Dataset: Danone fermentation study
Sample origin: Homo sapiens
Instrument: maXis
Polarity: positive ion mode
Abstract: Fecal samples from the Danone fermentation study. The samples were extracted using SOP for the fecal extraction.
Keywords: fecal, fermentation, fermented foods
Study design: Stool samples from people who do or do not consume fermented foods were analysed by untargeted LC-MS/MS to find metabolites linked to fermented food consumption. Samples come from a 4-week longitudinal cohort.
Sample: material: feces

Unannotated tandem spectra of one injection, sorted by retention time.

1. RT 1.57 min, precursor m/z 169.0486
86.9567 8
97.9939 7
98.0379 7
99.0349 6
110.0755 7
123.0400 12
124.0173 9
124.0710 20
126.0307 8
126.1261 7
127.0330 7
139.0705 4
141.0566 19
145.0588 6
145.9652 9
146.0432 6
147.0436 10
151.0717 8
152.9540 8
158.9747 6
169.0476 100

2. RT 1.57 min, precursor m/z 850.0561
134.0231 6
183.0940 6
194.9675 5
210.9142 5
223.0480 5
245.9345 12
246.9225 7
248.9139 6
263.0746 5
274.0980 5
291.0837 8
299.9302 8
317.9522 6
333.0197 5
357.9625 6
359.9475 7
379.9705 5
397.4130 5
413.3162 5
424.0887 5
440.4023 7
451.9461 8
460.9811 8
472.9626 5
523.0040 5
541.4937 6
556.5769 5
581.9695 5
631.8138 5
675.9873 23
694.0067 8
807.8456 8
808.0028 100
808.9990 24
809.0817 6
850.0558 38

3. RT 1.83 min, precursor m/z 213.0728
84.9593 10
93.0730 8
96.0546 8
120.9808 9
122.0617 12
123.0445 5
125.0224 4
125.9855 12
135.0417 6
135.0858 11
142.0968 6
144.0504 6
149.0652 23
150.0595 17
153.0565 6
155.0564 6
155.0747 6
156.0120 5
162.0700 8
167.0505 7
167.1213 4
168.0793 11
169.0484 6
169.1238 6
177.1190 7
178.0428 8
191.0454 7
195.0784 8
195.1106 8
196.0532 4
196.1125 11
213.0747 100

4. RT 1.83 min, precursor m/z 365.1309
95.9522 3
101.0849 3
163.0427 2
165.2141 3
167.0698 2
168.0631 2
175.0292 3
182.9973 2
185.0457 5
190.1589 3
196.1019 2
204.0918 5
208.9458 2
208.9728 2
211.0618 2
215.9825 2
216.1194 4
226.0589 3
233.0656 4
237.0461 4
237.0966 2
243.1064 3
251.0864 5
289.1280 3
294.9747 3
303.1046 4
317.1327 3
318.3709 3
321.1223 11
323.0732 3
345.1355 2
347.1374 3
363.0635 2
363.1586 4
363.2007 4
365.1355 100

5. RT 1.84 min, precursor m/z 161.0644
92.0556 8
95.0708 6
97.9666 4
100.1112 5
105.0311 20
113.0413 8
113.9622 4
118.0257 8
139.0392 15
139.9848 10
142.1256 6
143.0681 14
144.1399 4
148.0587 6
151.0519 7
161.0655 100

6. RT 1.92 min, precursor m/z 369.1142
86.0937 6
119.1072 7
121.1000 8
128.0689 10
136.0769 6
161.0928 8
176.1077 8
181.0851 8
195.0549 7
197.0150 10
207.0547 11
208.1000 8
230.9435 7
231.0642 9
237.0963 7
239.0726 9
249.0091 8
260.1271 7
265.0384 8
265.9736 6
266.0936 8
268.0721 7
273.0863 12
273.1212 6
282.0078 8
282.1472 7
304.7983 11
317.1869 7
323.0805 7
327.1845 10
339.1234 9
350.1109 7
357.2224 7
366.6950 7
367.1562 29
369.1143 100

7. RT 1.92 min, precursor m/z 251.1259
105.0308 6
113.0606 4
118.0626 4
123.0448 13
124.9918 9
130.0899 6
131.0786 6
132.0797 5
139.0350 4
149.0648 10
159.1146 4
174.0532 11
175.0761 5
181.0732 5
193.0563 7
197.0134 4
206.1179 5
219.0329 4
225.1245 5
232.1497 5
233.1219 3
239.0653 9
245.0063 3
251.1279 100

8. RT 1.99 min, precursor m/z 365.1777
95.0439 7
96.0434 5
132.0626 5
150.0726 6
163.9109 5
165.0489 5
167.0451 5
167.0685 10
168.0727 8
181.1038 5
185.0630 5
194.0790 6
205.0958 6
207.0991 6
210.1030 8
212.0715 5
216.9934 6
240.0783 7
245.1209 6
251.0863 6
262.0811 6
273.1867 7
276.1446 5
277.1204 7
294.1290 5
308.0124 6
313.1669 6
329.0461 6
334.2165 5
346.1273 7
347.1654 40
348.1651 9
353.0446 6
363.0916 6
363.1609 14
365.1783 100

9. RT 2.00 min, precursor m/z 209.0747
81.0220 14
84.9593 12
93.0718 13
99.0433 20
105.0331 100
107.0550 19
116.0164 12
123.0768 16
143.0032 13
149.0606 88
150.1042 12
151.0349 28
164.0784 16
174.0528 16
175.0902 21
191.0401 21
191.0688 31
192.0381 26
196.1320 21
197.0150 14
198.0529 21
201.1032 15
203.0588 14

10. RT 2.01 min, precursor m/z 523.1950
127.0451 3
172.0730 4
202.1025 3
209.0778 9
243.1364 3
249.0782 3
271.9460 4
291.0440 3
291.0772 3
302.1518 3
337.1044 100
338.1093 22
339.1122 4
340.1139 3
349.0139 4
365.1357 3
372.0616 3
397.1077 3
422.1794 3
435.3096 3
445.9487 3
452.1479 3
492.5772 4
498.4887 12
498.9879 7
507.4940 7
507.9862 3
516.5107 6

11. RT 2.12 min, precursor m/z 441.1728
84.0788 6
95.0523 8
122.0518 6
123.0487 7
131.0505 9
138.9357 6
150.0626 6
167.0640 6
171.0596 8
181.0481 11
181.0712 7
199.0829 6
221.0817 7
231.1223 11
275.0821 6
277.0685 6
278.0887 6
285.0728 7
287.1230 6
290.0718 7
290.1147 7
306.1422 6
314.1390 10
335.0450 6
381.1300 7
391.2076 6
393.1301 8
402.6866 9
403.1986 6
418.8228 8
430.0912 7
430.1718 7
432.1535 9
433.1496 7
439.1646 6
441.1721 100

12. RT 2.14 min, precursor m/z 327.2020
87.0446 13
89.0257 7
89.0587 72
89.1079 9
91.0694 7
98.0988 15
112.0922 12
125.0554 9
133.0882 78
150.0020 7
167.0762 14
172.0720 8
180.0319 7
187.0986 8
188.0712 7
193.1017 9
200.9131 7
212.1412 12
217.0741 8
221.1081 13
231.1302 7
238.1098 7
239.1485 23
244.0517 8
254.0993 8
264.0663 8
270.9973 9
283.1748 19
289.0796 8
307.1064 7
314.1727 11
321.1812 7
325.1575 15
325.1876 13
325.2520 7
327.1986 100

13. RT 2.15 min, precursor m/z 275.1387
100.9903 9
115.1161 15
128.0630 7
132.0824 7
136.0612 21
145.0145 9
145.0995 10
146.0602 8
154.1268 7
156.1018 10
157.0790 7
172.1384 7
175.1189 7
176.0704 7
179.1103 8
181.0390 6
186.9743 13
200.0529 11
207.0205 6
209.0397 7
210.1427 8
213.0266 9
213.1349 10
213.1689 8
215.0774 7
221.1221 6
228.9682 7
231.0924 6
232.1560 7
236.0122 6
252.0518 9
256.1581 10
257.0926 6
273.1528 9
273.1933 10
275.1418 100

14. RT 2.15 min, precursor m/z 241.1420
84.0438 8
107.0887 7
110.0596 6
135.0795 6
136.9553 4
143.1065 7
147.0572 7
148.0755 10
159.1033 5
163.0946 6
176.1295 6
178.9548 5
179.0793 8
179.1133 7
180.1385 5
194.1145 7
194.1463 5
205.1211 10
207.1070 5
207.1436 11
213.0256 12
214.0762 8
221.1203 7
222.1222 6
223.0661 5
223.1484 6
224.0933 5
224.1629 6
226.0914 6
228.0859 11
231.0741 7
233.0807 11
239.0361 5
241.1422 100

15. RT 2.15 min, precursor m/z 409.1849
86.0947 20
136.0385 18
149.0588 18
159.0753 14
185.0185 18
186.1120 15
186.9622 15
197.1065 16
199.0447 22
205.0433 16
206.1070 22
211.1097 22
217.8976 14
218.0954 14
233.0797 16
253.0251 31
263.1221 14
270.9952 16
273.0303 28
291.0533 25
307.0462 14
325.0387 17
327.1981 15
339.0820 16
344.1813 26
345.1361 18
366.0990 14
366.1755 15
387.0365 16
387.0847 16
390.1835 14
391.1972 100
391.2830 24
400.1587 24
406.6754 21
407.2352 14

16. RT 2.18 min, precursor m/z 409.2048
83.0469 3
99.1133 3
130.0761 3
153.0190 4
157.0261 4
163.0491 3
170.0461 5
174.0587 3
189.1326 3
194.1151 3
197.0102 4
215.0032 3
224.1048 5
225.1123 3
236.9951 5
246.0517 3
246.0764 4
261.0693 4
273.0236 4
292.1512 3
301.0512 3
307.1033 4
311.0683 5
321.1271 3
326.0135 5
339.1201 4
340.1579 3
344.1210 5
349.1755 3
353.1056 4
374.1530 4
391.1963 23
392.1971 14
395.0964 3
407.1921 10
409.2035 100

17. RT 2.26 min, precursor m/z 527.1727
116.0779 7
131.0556 8
169.1133 7
175.0837 6
175.1472 6
192.0393 6
197.0161 8
213.1543 7
215.0358 6
223.0414 7
227.0545 8
267.1272 6
268.1567 6
272.0784 6
283.0532 7
329.0813 11
335.1012 7
337.0998 13
339.1122 9
339.1891 6
345.1468 11
347.0965 6
367.1639 7
370.1306 6
385.0502 8
422.1226 6
456.2322 7
465.1705 10
470.9199 6
475.1133 8
506.1421 6
508.1596 6
524.2369 8
525.1975 8
525.2433 6
527.1747 100

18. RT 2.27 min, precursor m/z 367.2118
81.0703 4
105.0461 4
136.1136 4
145.1056 5
163.0562 5
174.0912 5
181.1048 13
183.1177 6
186.0856 4
196.1192 4
201.1238 5
202.0617 4
205.0948 4
207.0020 5
211.1500 5
223.0461 5
236.0531 5
254.9640 5
259.1883 4
262.0224 5
262.1422 5
279.1139 5
283.1728 8
285.1837 11
286.2012 5
296.1552 7
302.1302 6
303.1984 6
313.0688 5
313.1033 5
321.1060 4
347.1253 4
351.1538 5
364.3494 6
365.1359 100
365.1963 11

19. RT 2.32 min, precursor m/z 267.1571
83.0491 6
95.0879 5
115.0753 5
122.1036 8
123.0809 5
126.0886 7
135.0465 5
151.0369 5
159.0827 7
165.0518 5
175.0985 5
178.0668 4
181.0952 5
187.0734 6
189.0941 9
190.1271 6
201.0807 5
207.0533 5
209.1154 10
214.1087 5
216.0947 9
226.0146 6
228.1083 5
239.1409 8
244.0742 6
249.1112 12
249.1390 9
250.1154 5
250.1484 4
251.0228 4
251.1602 5
265.1279 6
267.1579 100

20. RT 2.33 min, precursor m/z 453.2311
87.0441 4
126.0966 5
149.0566 5
180.1041 4
205.0881 4
214.1146 4
219.0182 4
219.0793 4
223.0524 6
223.1233 4
242.1884 4
259.0869 4
266.0753 5
273.1021 4
281.1283 4
283.0957 4
283.1474 4
290.1573 6
295.1159 4
310.1302 4
325.0981 4
354.0137 4
355.6736 4
379.0708 5
390.1577 5
396.0570 6
397.0243 4
408.0009 4
408.1093 5
422.0706 4
431.4229 5
435.2260 21
436.2205 13
451.0463 5
451.2189 5
453.2296 100

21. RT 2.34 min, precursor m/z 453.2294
105.0323 10
124.0885 5
135.0818 6
137.0567 5
145.0515 5
149.0601 12
151.0733 6
153.0047 5
170.1005 6
178.0817 6
182.0758 6
190.9406 5
194.1222 5
195.1433 5
197.8005 6
199.0717 5
199.1128 6
203.0698 5
274.0920 7
280.1584 7
281.0608 9
281.1695 5
300.1364 7
321.1825 6
352.1265 5
374.9878 7
382.9182 5
384.1055 6
387.9341 7
433.2239 10
435.2155 20
438.2309 5
442.6600 5
451.1749 15
451.2092 21
453.2278 100

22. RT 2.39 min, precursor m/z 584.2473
113.1158 7
149.0537 5
151.0776 5
162.0701 5
168.0730 8
178.0561 5
190.0251 5
209.1196 6
215.0378 7
233.0363 5
245.2128 6
247.0398 5
252.1426 6
267.1178 9
267.1554 69
268.1655 8
270.1291 44
271.1312 11
272.0858 5
277.1008 6
282.1364 6
292.1422 8
322.2136 6
323.1677 6
328.0548 6
330.2158 6
337.1056 100
338.1032 18
339.1108 12
411.1487 8
424.1124 6
434.1638 6
536.2180 5
555.2238 5
581.1678 12
582.1778 8

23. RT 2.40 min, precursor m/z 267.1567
97.0743 4
98.9773 4
110.0958 5
125.0615 9
133.0674 4
135.1158 3
139.0413 3
145.0931 6
149.0567 4
150.0529 3
150.0893 3
153.0880 3
163.0281 4
172.0034 4
172.9462 4
177.0814 4
178.0509 5
180.1385 4
184.0695 5
196.0854 6
205.0116 3
205.0363 3
207.1220 4
209.1175 6
228.0997 5
231.0781 4
231.1381 3
233.0954 4
247.7763 4
248.1291 4
249.1116 6
257.0763 4
263.0403 4
265.1471 4
265.1972 4
267.1573 100

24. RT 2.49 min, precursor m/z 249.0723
97.0422 8
105.0329 6
109.1058 6
127.1090 4
128.0618 4
138.0564 4
141.0948 5
142.0755 6
145.0473 5
146.0585 5
147.0488 6
147.0801 6
158.1086 7
161.1084 4
169.0358 4
172.0991 6
173.1226 4
175.9996 6
177.0637 6
181.0609 6
185.1281 5
187.0773 5
202.0880 4
215.0102 7
215.0623 4
217.1039 5
227.0908 4
229.0552 4
229.0990 4
230.0924 4
230.1265 5
230.1614 7
233.1172 4
237.0255 6
247.0635 4
249.0708 100

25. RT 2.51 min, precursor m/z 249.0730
85.0630 7
99.0480 8
105.0265 9
121.0298 6
129.0865 7
140.0006 7
140.0379 5
145.0556 9
149.1320 9
159.1190 8
160.1100 5
163.0701 6
167.0837 8
170.0655 6
171.0918 6
175.0929 13
181.0977 9
187.0627 8
189.0944 7
199.0622 6
201.0802 6
202.0872 6
203.0535 7
204.1086 10
213.1179 11
215.0251 7
216.0342 6
219.0290 12
222.0650 6
226.9671 7
229.0879 6
231.0786 7
231.1325 9
232.0469 6
237.0802 8
249.0753 100

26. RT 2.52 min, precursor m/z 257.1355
75.0462 7
81.0418 6
119.0853 6
120.0804 7
133.0987 7
134.0460 7
135.0802 8
139.0755 6
148.1111 6
157.0882 7
162.0880 5
165.0552 5
166.1447 6
167.1017 5
175.0758 6
183.1050 5
188.0907 10
197.0256 6
202.0827 7
210.0756 6
211.1249 6
214.9022 10
220.0404 5
223.0519 7
225.1130 5
230.0957 6
233.0654 15
235.0838 6
238.1362 5
239.0926 6
239.1740 5
240.1178 12
247.0820 5
251.0720 6
255.0484 5
257.1366 100

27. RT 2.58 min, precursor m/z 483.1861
85.0237 5
103.0388 5
109.0297 5
133.0849 5
138.0527 4
145.0044 5
175.0709 6
181.0516 7
199.0861 4
205.0831 9
207.0960 15
211.0222 6
217.0922 7
225.0969 5
227.1282 5
231.1009 7
237.0831 6
249.1156 6
267.1347 5
268.1591 6
281.1276 5
296.0919 4
302.1375 5
303.1235 7
317.1330 6
320.2015 5
339.1458 5
348.1114 5
355.1240 5
369.1678 5
375.0879 4
436.2100 4
465.2495 8
480.1933 8
481.2026 11
481.2585 100

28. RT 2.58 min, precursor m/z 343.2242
86.0965 7
105.0339 28
106.0395 4
109.0236 5
121.0470 5
123.0101 4
123.0392 6
124.0592 6
127.0380 5
129.0517 5
138.0934 5
140.0461 12
140.1121 5
153.0532 7
155.0910 6
163.0738 100
164.0758 21
166.0851 4
181.0502 51
182.0522 8
182.0787 8
188.0660 6
219.1459 7
227.0484 5
237.1577 16
239.1819 8
251.1053 5
255.1716 32
256.1750 7
279.1713 5
283.0449 5
300.1494 6
310.2468 5
325.0970 7
341.1928 15
343.2217 61

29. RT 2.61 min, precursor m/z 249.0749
82.0632 4
102.0955 6
105.0311 4
110.0715 6
120.0781 6
124.0453 4
127.0060 5
149.0998 4
159.0778 5
159.0970 6
169.1238 5
177.0511 4
179.0700 4
181.0707 7
182.0790 5
189.0999 5
191.0314 7
191.0665 6
195.0663 5
202.8175 5
219.0935 7
222.1109 4
225.1042 5
232.0561 7
233.0439 9
249.0740 100

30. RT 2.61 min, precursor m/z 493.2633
85.0307 17
97.0309 10
99.0425 10
113.0240 10
116.0663 10
133.9708 9
145.0518 10
154.0803 10
162.0868 10
185.0784 8
209.1386 10
227.1030 14
233.0720 14
234.0857 10
235.1162 9
249.0741 28
265.1512 15
267.1245 11
267.1561 19
279.1264 10
281.1385 18
285.0608 12
290.0489 12
293.0968 15
305.1765 12
325.0675 9
334.0933 12
361.1370 13
363.2000 9
371.0864 9
380.1490 9
383.0927 17
435.2204 55
436.2151 9
490.2119 14
493.2628 100

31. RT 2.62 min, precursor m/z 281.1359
86.0977 3
87.0416 3
101.0525 3
108.9904 4
111.0828 3
125.0975 3
135.0887 3
165.0916 6
169.0362 3
170.0620 2
173.0655 3
181.0464 4
182.1978 3
193.1337 2
196.0773 4
201.0317 3
207.0979 4
209.0819 2
209.1096 3
215.0241 3
224.9827 3
229.1155 3
231.0975 3
233.1225 3
235.0552 3
241.0749 3
246.1171 2
251.1177 13
258.9245 3
258.9821 3
263.0766 3
264.1548 5
265.1328 2
279.1231 3
279.2050 3
281.1355 100

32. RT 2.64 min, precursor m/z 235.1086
102.0902 6
110.0738 10
115.0712 7
118.0648 7
119.0851 6
121.0745 6
125.0252 6
131.0471 10
132.0872 9
137.0965 7
151.0910 6
155.0604 6
156.0582 5
157.0838 6
161.0978 6
163.0833 7
168.1192 5
174.0524 6
191.0276 11
191.0797 21
195.0894 8
208.0981 8
213.9810 8
215.0746 7
218.0984 6
219.1394 9
220.1248 9
225.0645 13
231.9274 7
235.1101 100

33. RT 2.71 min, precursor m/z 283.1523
80.0251 9
89.0520 8
109.1027 7
112.0849 7
123.0407 72
124.0468 21
141.0596 12
148.1165 7
159.0828 9
164.1049 8
165.0855 8
168.0655 7
171.0625 7
179.0021 12
180.0775 7
181.0484 28
196.1093 16
201.1337 15
203.1400 15
204.0993 11
207.1021 9
208.0853 11
215.0198 13
223.1201 7
225.1090 11
231.0680 8
237.0233 9
238.1394 10
251.1281 7
253.1494 8
265.1513 9
266.0779 7
268.0414 7
279.0664 10
281.1396 10
283.1512 100

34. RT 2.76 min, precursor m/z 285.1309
75.0419 4
83.0824 4
113.0641 4
113.8789 5
119.0833 4
121.1058 8
123.0575 4
135.0774 5
139.1066 4
157.1006 4
162.1014 4
167.0337 5
167.0664 4
168.1276 4
168.9640 4
169.0836 5
183.1115 4
191.1009 4
193.1274 5
200.0433 4
207.0988 4
209.1287 8
211.0966 4
212.1099 4
229.1160 4
245.0774 4
247.2451 4
248.1319 4
249.1501 4
250.1123 4
252.1052 5
259.0864 4
283.1262 5
283.1512 5
283.2011 10
285.1306 100

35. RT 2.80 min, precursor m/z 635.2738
122.0622 19
140.0647 15
148.0780 16
181.0525 11
197.1095 12
271.1461 15
286.8837 11
287.1361 40
301.1317 12
303.1313 19
305.1117 15
305.1470 89
306.1478 15
307.1621 19
311.0707 13
311.1407 48
313.1486 11
318.1878 12
337.1202 16
339.1140 15
408.2016 16
409.1825 16
450.2056 30
451.2007 16
452.2173 58
453.2236 17
477.1947 21
478.1985 36
480.2173 12
537.1207 13
591.2854 100
592.2786 42
593.3018 46
619.2738 39
620.2809 13
635.2688 30

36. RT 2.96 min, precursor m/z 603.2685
209.0497 4
227.0591 12
245.0704 27
246.0713 5
263.0802 44
264.0826 6
415.1643 100
416.1667 22
417.1687 5
433.1749 6

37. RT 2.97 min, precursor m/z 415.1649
126.9201 6
127.1125 4
149.0590 5
160.0829 4
171.0341 7
173.0591 5
179.0360 5
189.0429 7
209.0520 7
211.0971 5
220.0301 5
221.0850 7
227.0620 19
228.0624 5
233.0594 4
245.0677 45
246.0671 8
247.0608 6
251.1707 4
257.0704 4
262.9595 4
263.0776 91
264.0827 13
269.1287 7
279.1207 4
281.0901 8
288.1238 14
289.1240 5
312.0839 5
319.1784 5
326.1997 5
327.6585 4
405.1997 4
413.2255 8
413.2720 7
415.1607 100

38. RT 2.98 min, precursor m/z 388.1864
87.0432 4
93.0658 4
95.0895 4
119.0475 4
123.0766 3
126.0893 8
127.0745 3
133.0647 5
166.0461 5
183.1153 5
191.0723 15
207.0643 4
209.0965 4
223.0807 4
269.1919 4
274.1031 4
279.0991 6
280.1042 4
285.0699 4
288.1744 3
301.1839 4
307.1218 8
317.2682 4
321.1187 4
331.1193 5
350.0724 4
353.1646 4
355.0561 5
355.2278 4
369.1578 4
377.1429 4
380.6914 5
385.3573 4
386.1414 3
386.1883 8
388.1861 100

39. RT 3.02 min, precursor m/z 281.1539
98.9727 5
107.0484 100
108.0402 4
121.0635 7
133.0650 64
134.0668 5
145.0647 7
147.0814 23
148.0835 5
149.0666 5
149.0979 6
155.0628 5
155.1079 5
158.9953 16
159.0766 6
159.1165 5
161.0966 12
177.0076 13
183.1059 8
185.1051 5
187.0638 5
187.1110 29
188.1178 5
207.0309 6
211.0754 5
219.1089 6
223.0637 5
225.0362 7
245.1603 5
260.0987 5
265.1277 6
268.0965 64
269.0921 6
270.2319 4
279.1611 5
281.1515 56

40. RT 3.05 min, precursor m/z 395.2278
80.0538 10
87.0437 11
89.0586 100
90.0626 8
107.0777 7
111.0755 9
122.0639 7
124.0782 9
131.0694 8
133.0568 8
133.0865 84
137.0575 9
144.0741 36
164.0833 7
166.0901 47
175.0968 16
177.1143 27
188.1014 30
188.1243 8
193.0894 7
199.1254 8
210.1138 22
221.1410 21
222.1408 7
232.1267 21
238.0930 9
254.1423 14
257.0362 8
262.1570 11
263.1530 11
373.2203 7
384.2286 10
384.7205 9
388.1991 7
393.1801 9
